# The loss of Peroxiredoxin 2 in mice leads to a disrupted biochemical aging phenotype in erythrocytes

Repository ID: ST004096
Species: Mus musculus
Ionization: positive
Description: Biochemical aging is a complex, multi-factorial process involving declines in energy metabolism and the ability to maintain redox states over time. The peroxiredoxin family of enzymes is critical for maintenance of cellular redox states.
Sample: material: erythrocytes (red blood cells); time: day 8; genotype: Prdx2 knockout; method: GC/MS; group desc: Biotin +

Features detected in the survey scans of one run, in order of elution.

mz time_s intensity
179.1 857 8.5e4
89.1 857 6.2e4
149.1 857 9.4e4
103.0 857 7.5e4
95.2 857 9.0e4
428.8 857 7.7e4
250.9 857 7.3e4
77.1 857 7.2e4
269.1 857 7.2e4
203.3 857 6.9e4
327.0 858 1.6e5
72.1 858 1.2e5
284.1 858 6.8e4
71.0 858 6.7e4
430.0 858 1.1e5
131.1 858 6.9e4
104.9 858 6.2e4
97.2 859 6.5e4
148.2 859 2.0e5
357.1 859 5.9e4
103.1 859 5.9e4
205.1 859 1.1e5
134.0 859 6.8e4
249.0 859 9.5e4
327.5 859 7.9e4
118.5 859 5.9e4
340.7 860 1.8e5
121.1 860 7.1e4
57.1 860 6.3e4
204.0 860 7.3e4
204.7 860 8.7e4
66.1 860 6.7e4
177.1 860 9.5e4
269.1 860 7.0e4
222.2 860 6.8e4
220.1 860 6.0e4
401.1 861 6.5e4
117.1 861 9.2e4
96.9 861 6.3e4
266.7 861 1.2e5
